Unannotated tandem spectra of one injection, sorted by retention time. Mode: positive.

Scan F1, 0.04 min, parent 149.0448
Peak m/z             RelativeIntensity
=========================================
91.058               100
73.047               47
93.037               39
149.045              32
75.027               29
121.029              22
115.970              17
116.967              14
138.986              10
70.098               10
79.949               9
96.931               8
54.053               7
88.081               6

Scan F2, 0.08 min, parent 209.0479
Peak m/z             RelativeIntensity
=========================================
203.938              100
185.928              36
200.414              21
57.321               21
59.703               18

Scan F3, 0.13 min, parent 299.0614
Peak m/z             RelativeIntensity
=========================================
299.061              100
283.030              20
285.028              11
281.052              6
266.998              5
220.231              4
91.058               4
220.200              4
73.048               3
224.090              3
224.111              3
268.999              3
222.915              3
265.018              2
64.910               2

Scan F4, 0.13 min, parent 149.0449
Peak m/z             RelativeIntensity
=========================================
91.058               100
149.044              60
93.037               57
73.047               48
115.970              34
121.029              29
75.027               24
116.966              14
121.038              10
65.039               9
90.003               8
54.074               8

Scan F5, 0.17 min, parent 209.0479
Peak m/z             RelativeIntensity
=========================================
203.939              100
209.048              21
185.926              16
89.110               14

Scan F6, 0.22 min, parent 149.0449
Peak m/z             RelativeIntensity
=========================================
91.058               100
93.037               46
149.045              46
73.047               42
75.027               39
121.029              28
115.970              25
138.986              13
116.966              13
136.001              9
65.039               9
74.065               8

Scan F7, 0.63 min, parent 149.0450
Peak m/z             RelativeIntensity
=========================================
91.058               100
93.037               48
149.044              46
73.047               45
85.048               31
75.027               28
121.028              23
65.039               10
72.876               8

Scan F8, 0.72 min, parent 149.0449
Peak m/z             RelativeIntensity
=========================================
91.058               100
149.045              60
93.037               53
73.047               46
75.027               37
121.028              23
85.048               22
115.970              12
99.111               12
116.881              10
93.043               10

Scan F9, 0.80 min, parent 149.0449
Peak m/z             RelativeIntensity
=========================================
91.058               100
149.045              54
73.047               51
93.037               50
75.027               27
121.029              24
115.970              19
85.048               13
116.966              11
102.945              9
77.966               8

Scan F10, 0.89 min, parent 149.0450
Peak m/z             RelativeIntensity
=========================================
91.058               100
149.045              56
93.037               43
73.047               36
75.027               31
121.028              29
115.970              18
116.966              17
65.039               12
93.043               10

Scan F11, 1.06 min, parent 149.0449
Peak m/z             RelativeIntensity
=========================================
91.058               100
149.045              61
73.047               48
121.029              44
93.037               37
75.027               24
115.970              24
138.986              17
116.967              13
65.039               13
121.038              12

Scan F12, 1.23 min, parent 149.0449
Peak m/z             RelativeIntensity
=========================================
91.058               100
149.044              52
121.028              52
93.037               46
73.047               37
115.970              24
75.027               22
121.039              14
138.987              13
65.039               12
116.966              11
127.960              9
51.991               8

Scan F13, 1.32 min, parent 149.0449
Peak m/z             RelativeIntensity
=========================================
91.058               100
149.045              49
73.047               46
93.037               38
75.027               37
121.029              37
115.970              29
65.039               15
116.967              11
72.066               9
121.038              9
100.945              9
73.043               9
83.910               9
113.000              8

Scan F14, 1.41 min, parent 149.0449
Peak m/z             RelativeIntensity
=========================================
91.058               100
149.044              62
73.047               57
93.037               47
121.029              31
75.027               23
115.970              23
116.966              19
138.986              16
89.920               10
109.944              9
77.915               8

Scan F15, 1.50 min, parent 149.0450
Peak m/z             RelativeIntensity
=========================================
91.058               100
149.045              63
93.037               53
73.047               43
121.028              35
75.027               33
115.970              26
97.982               11
97.943               10

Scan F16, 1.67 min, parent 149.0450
Peak m/z             RelativeIntensity
=========================================
91.058               100
149.045              68
93.037               56
73.048               51
75.027               33
121.028              25
115.970              20
65.039               16
116.966              14
117.911              11
52.024               11
102.962              10
63.012               10

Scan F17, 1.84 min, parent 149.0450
Peak m/z             RelativeIntensity
=========================================
91.058               100
149.044              55
93.037               49
73.047               31
121.028              30
75.027               25
115.970              17
116.966              14
135.894              8
74.008               8

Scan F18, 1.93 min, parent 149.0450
Peak m/z             RelativeIntensity
=========================================
91.058               100
149.045              67
93.037               65
73.047               46
121.029              37
75.027               33
115.970              29
116.966              14
138.986              14
133.014              11
121.064              11

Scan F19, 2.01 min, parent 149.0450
Peak m/z             RelativeIntensity
=========================================
91.058               100
149.045              66
93.037               60
73.048               58
121.029              37
75.027               32
116.966              22
115.970              21
68.055               13
65.039               11

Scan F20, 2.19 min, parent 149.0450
Peak m/z             RelativeIntensity
=========================================
91.058               100
93.037               59
149.045              56
73.047               53
75.027               29
121.028              22
115.970              16
68.099               7

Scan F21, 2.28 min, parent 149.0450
Peak m/z             RelativeIntensity
=========================================
91.058               100
73.047               56
149.045              48
93.037               48
75.027               29
121.029              27
115.970              20
112.080              11
70.081               11

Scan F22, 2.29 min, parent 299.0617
Peak m/z             RelativeIntensity
=========================================
299.061              100
283.030              18
220.218              16
220.248              14
86.097               7
285.028              6
71.995               5
157.804              5
91.057               5

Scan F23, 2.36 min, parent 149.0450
Peak m/z             RelativeIntensity
=========================================
91.058               100
149.045              56
93.037               50
73.047               34
75.027               30
121.029              28
115.970              23
65.039               17
138.986              14
116.966              12
51.998               11
135.101              10
56.013               10
125.973              10
109.143              9

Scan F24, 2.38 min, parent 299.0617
Peak m/z             RelativeIntensity
=========================================
299.062              100
283.030              22
222.956              10
222.982              10
285.030              8
91.058               7
187.190              6
175.115              6
226.750              6
53.994               5

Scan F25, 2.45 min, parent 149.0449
Peak m/z             RelativeIntensity
=========================================
91.058               100
149.045              65
93.037               53
73.047               48
121.029              36
75.027               26
115.970              22
138.986              15
140.021              15
98.857               11

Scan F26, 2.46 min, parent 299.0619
Peak m/z             RelativeIntensity
=========================================
299.062              100
220.229              23
283.030              21
285.029              8
70.066               8
120.080              7
97.059               7
281.050              7
230.230              6
86.097               6
220.258              6

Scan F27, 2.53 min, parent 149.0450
Peak m/z             RelativeIntensity
=========================================
91.058               100
93.037               47
73.047               43
149.045              43
75.027               32
121.029              27
115.970              19

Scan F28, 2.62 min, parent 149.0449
Peak m/z             RelativeIntensity
=========================================
91.058               100
93.037               51
73.047               49
149.045              49
121.029              41
75.027               25
115.970              25
138.987              14
65.039               13
66.063               9

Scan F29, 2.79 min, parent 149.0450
Peak m/z             RelativeIntensity
=========================================
91.058               100
149.045              59
93.037               47
73.048               45
121.029              41
75.027               33
115.970              17
65.039               16
116.966              11
121.038              10
138.986              9

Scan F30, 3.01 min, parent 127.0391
Peak m/z             RelativeIntensity
=========================================
127.039              100
109.029              14
71.050               12
55.019               12
81.034               12
99.044               10
53.039               8
63.962               4
86.096               4

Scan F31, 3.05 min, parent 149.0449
Peak m/z             RelativeIntensity
=========================================
91.058               100
93.037               43
149.044              43
73.047               40
121.028              36
75.027               23
115.970              15
121.064              9
50.963               8

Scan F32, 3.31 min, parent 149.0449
Peak m/z             RelativeIntensity
=========================================
91.058               100
149.045              53
73.047               38
121.028              37
93.037               32
75.027               28
115.970              23
65.039               12
79.949               10

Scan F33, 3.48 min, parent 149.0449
Peak m/z             RelativeIntensity
=========================================
91.058               100
149.045              74
93.037               68
73.047               56
121.029              42
75.027               33
105.134              12
85.038               11

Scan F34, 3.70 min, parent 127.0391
Peak m/z             RelativeIntensity
=========================================
127.039              100
71.050               12
55.019               11
81.034               9
99.044               9
109.029              9
53.039               5
67.935               4
86.096               4
69.034               4
76.097               3

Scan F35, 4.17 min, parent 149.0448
Peak m/z             RelativeIntensity
=========================================
121.028              100
65.039               31
121.040              23
91.058               21
93.034               14
149.045              13
111.044              13
73.047               10
75.027               6
79.949               3
66.095               3

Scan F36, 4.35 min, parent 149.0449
Peak m/z             RelativeIntensity
=========================================
91.058               100
149.044              66
121.029              55
73.047               51
93.037               51
75.027               29
121.038              16
93.070               16
115.969              13
69.071               12
52.943               11

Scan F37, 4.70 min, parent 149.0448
Peak m/z             RelativeIntensity
=========================================
91.058               100
149.044              75
121.029              73
93.037               67
73.047               43
75.027               31
94.054               17
65.039               14
142.974              12

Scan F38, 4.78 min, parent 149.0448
Peak m/z             RelativeIntensity
=========================================
91.058               100
149.045              64
121.029              48
73.047               48
93.037               40
75.027               21
65.077               12
121.038              11
52.965               10

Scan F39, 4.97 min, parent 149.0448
Peak m/z             RelativeIntensity
=========================================
91.058               100
149.045              54
93.037               47
121.028              45
73.048               32
75.027               28
65.039               17
121.039              15

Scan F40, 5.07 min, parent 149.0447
Peak m/z             RelativeIntensity
=========================================
91.058               100
121.028              51
149.045              50
93.037               44
73.047               42
75.027               19
121.038              17
65.039               14
123.984              12
107.965              11

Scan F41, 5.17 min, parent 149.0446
Peak m/z             RelativeIntensity
=========================================
91.058               100
93.037               59
121.029              56
73.048               55
149.045              49
75.027               27
121.040              21

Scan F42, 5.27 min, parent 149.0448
Peak m/z             RelativeIntensity
=========================================
91.058               100
149.045              71
121.028              62
93.037               59
73.047               56
75.027               26
121.038              21
65.039               18
95.033               15
56.966               14

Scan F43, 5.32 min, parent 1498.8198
Peak m/z             RelativeIntensity
=========================================
1498.826             100
1470.828             8
1454.812             8
1480.806             8
482.240              7
1131.555             6
303.341              4
1426.817             4
595.322              4
319.175              3
459.207              3
1059.539             3
900.080              3
729.269              2
1130.551             2

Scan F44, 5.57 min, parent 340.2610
Peak m/z             RelativeIntensity
=========================================
74.097               100
98.985               40
57.071               12
303.344              6
303.312              5
305.311              4

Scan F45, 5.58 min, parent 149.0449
Peak m/z             RelativeIntensity
=========================================
121.029              100
91.058               61
149.045              35
73.047               32
65.039               25
121.039              21
93.037               16
75.027               13
70.092               9
136.023              8
90.959               8

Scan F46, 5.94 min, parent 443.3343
Peak m/z             RelativeIntensity
=========================================
443.338              100
218.137              28
218.164              22
264.960              6
166.052              5

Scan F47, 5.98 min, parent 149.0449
Peak m/z             RelativeIntensity
=========================================
91.058               100
121.029              93
149.045              54
65.039               44
73.047               38
121.039              35
93.038               35
128.004              21

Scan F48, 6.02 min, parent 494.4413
Peak m/z             RelativeIntensity
=========================================
74.097               100
57.071               10
303.323              5
354.886              4
156.124              4
250.169              4
189.812              4
70.915               4
74.017               3

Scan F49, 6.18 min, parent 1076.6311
Peak m/z             RelativeIntensity
=========================================
1076.630             100
409.224              23
760.456              14
338.187              13
499.219              10
725.382              9
689.424              9
963.534              8
303.325              7
169.068              6
231.287              6
436.845              6
240.242              5

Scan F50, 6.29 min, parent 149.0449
Peak m/z             RelativeIntensity
=========================================
89.901               100
85.032               95

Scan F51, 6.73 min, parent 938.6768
Peak m/z             RelativeIntensity
=========================================
74.097               100
217.780              27
217.754              16
303.339              8
121.978              5
508.407              4
120.982              4

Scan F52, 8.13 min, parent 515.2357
Peak m/z             RelativeIntensity
=========================================
198.974              100
423.188              64
515.234              18
224.132              8
216.986              5
124.938              4
157.943              3

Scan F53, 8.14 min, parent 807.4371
Peak m/z             RelativeIntensity
=========================================
198.974              100
739.448              46
216.984              7
176.992              6
423.187              6
287.195              4
303.330              4
475.244              4
739.313              4
497.223              4
124.938              3
164.930              2
61.967               2
652.783              2
291.216              2
721.447              2
337.002              2
76.098               2

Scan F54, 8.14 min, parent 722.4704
Peak m/z             RelativeIntensity
=========================================
722.470              100
167.980              62
401.207              27
124.938              27
185.991              21
466.230              17
423.186              15
303.331              11
437.202              8
176.993              7
679.424              7
415.224              7
301.210              6
226.023              6
142.948              5
164.067              5
93.127               5
196.241              5

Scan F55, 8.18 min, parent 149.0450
Peak m/z             RelativeIntensity
=========================================
91.058               100
121.028              42
149.045              40
93.037               35
73.048               30

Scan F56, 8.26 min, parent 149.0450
Peak m/z             RelativeIntensity
=========================================
91.058               100
149.044              94
121.029              68
73.047               66
93.037               43
75.027               25
94.941               20
116.972              19
121.039              15

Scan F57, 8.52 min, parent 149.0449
Peak m/z             RelativeIntensity
=========================================
91.058               100
93.037               56
149.045              51
107.906              36
73.047               36
121.029              27
115.970              27
143.927              26
113.964              20
75.027               19
131.974              18
79.949               17
65.039               15
72.938               15
80.945               12
121.040              12
93.043               11
120.866              11

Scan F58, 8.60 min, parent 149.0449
Peak m/z             RelativeIntensity
=========================================
91.058               100
93.037               49
121.029              48
149.045              48
73.047               41
107.906              40
143.927              35
115.970              24
75.027               23
79.949               19
116.967              19
138.986              19
113.964              16
131.974              13
72.938               11
93.055               11

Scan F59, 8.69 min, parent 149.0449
Peak m/z             RelativeIntensity
=========================================
91.058               100
149.044              57
93.037               56
115.970              49
73.047               46
107.906              32
75.027               31
121.028              30
143.927              24
79.949               22
138.986              16
131.974              15
125.917              15
113.965              14
98.922               12
65.039               11
121.039              11

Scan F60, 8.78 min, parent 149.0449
Peak m/z             RelativeIntensity
=========================================
91.058               100
149.045              51
93.037               39
73.047               36
115.970              29
107.906              25
143.927              23
121.029              23
75.027               20
116.966              18
79.949               13
138.986              12
145.008              9

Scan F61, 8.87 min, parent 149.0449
Peak m/z             RelativeIntensity
=========================================
91.058               100
149.045              45
73.047               34
93.037               30
121.029              27
75.027               27
143.927              21
115.971              20
116.966              18
107.906              15
127.067              9
120.979              8

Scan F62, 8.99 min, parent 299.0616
Peak m/z             RelativeIntensity
=========================================
299.062              100
283.029              20
220.219              13
285.029              6
224.113              4
281.052              4
266.999              4
290.072              4

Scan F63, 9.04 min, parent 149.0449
Peak m/z             RelativeIntensity
=========================================
91.058               100
73.047               55
149.044              52
93.037               52
121.029              36
75.027               30
115.970              20
143.927              19
107.906              13
65.039               11
99.137               11

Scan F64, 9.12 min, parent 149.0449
Peak m/z             RelativeIntensity
=========================================
91.058               100
73.047               59
93.037               55
149.045              45
121.029              38
75.027               27
115.970              20
116.966              18
107.906              16
143.927              11
72.938               10
113.947              10

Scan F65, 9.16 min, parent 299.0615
Peak m/z             RelativeIntensity
=========================================
299.061              100
283.029              22
220.227              15
285.027              9
91.058               6
268.994              5
266.998              5
265.019              3
233.761              3
297.201              3
206.205              3
125.137              3
96.956               3

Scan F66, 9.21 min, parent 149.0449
Peak m/z             RelativeIntensity
=========================================
91.058               100
149.045              52
93.037               43
73.047               40
121.029              26
115.970              25
75.027               22
116.966              17
143.927              13
79.950               10
101.091              9
65.039               9
69.989               8

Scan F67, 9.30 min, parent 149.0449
Peak m/z             RelativeIntensity
=========================================
91.058               100
149.045              47
73.047               42
121.029              40
93.037               39
115.970              36
75.027               20
116.966              18
143.927              10
121.039              9
131.050              9
80.945               8

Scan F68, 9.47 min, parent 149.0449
Peak m/z             RelativeIntensity
=========================================
91.058               100
149.044              51
73.047               40
93.038               37
75.027               28
121.029              14
115.970              14
121.064              12
116.966              11
107.906              11
138.986              8
54.937               7

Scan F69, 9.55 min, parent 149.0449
Peak m/z             RelativeIntensity
=========================================
91.058               100
149.044              65
93.037               64
75.027               47
73.048               46
121.029              31
115.970              25
143.927              14
107.906              12
65.039               10
80.945               10
141.006              10
112.119              9

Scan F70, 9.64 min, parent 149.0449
Peak m/z             RelativeIntensity
=========================================
91.058               100
149.045              48
73.047               46
93.037               39
121.029              28
75.027               27
115.970              13
143.927              11
116.966              11
138.987              9
65.045               9
65.039               8
64.063               7

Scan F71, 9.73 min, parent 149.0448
Peak m/z             RelativeIntensity
=========================================
91.058               100
149.045              67
73.047               37
93.037               36
75.027               31
121.029              25
115.970              21
65.039               13
107.906              13
116.967              10
55.976               10
124.910              9
133.014              9

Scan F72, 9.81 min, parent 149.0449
Peak m/z             RelativeIntensity
=========================================
91.058               100
149.044              55
93.037               48
73.047               40
121.029              32
75.027               31
115.970              20
143.927              13
81.035               8
65.039               8

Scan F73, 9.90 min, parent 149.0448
Peak m/z             RelativeIntensity
=========================================
91.058               100
149.045              60
93.037               46
73.047               43
75.027               37
115.970              34
121.028              30
116.966              14
65.039               14
138.986              11
85.974               9
107.906              8

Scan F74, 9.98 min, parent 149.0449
Peak m/z             RelativeIntensity
=========================================
91.058               100
149.045              57
93.037               45
73.047               35
75.027               27
115.970              26
121.029              26
116.966              20
79.950               12
121.065              11
107.907              11
65.039               8
60.021               8
60.929               8
72.939               7

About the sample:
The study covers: Botrytis cinerea, Bacillus subtilis
Mass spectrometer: Q Exactive HF
Study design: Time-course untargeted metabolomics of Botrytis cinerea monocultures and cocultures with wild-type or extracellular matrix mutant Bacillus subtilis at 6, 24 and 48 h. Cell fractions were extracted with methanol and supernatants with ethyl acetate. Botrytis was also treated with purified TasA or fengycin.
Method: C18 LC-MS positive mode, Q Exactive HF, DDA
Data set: Botrytis-Bacillus - Interaction
Accession: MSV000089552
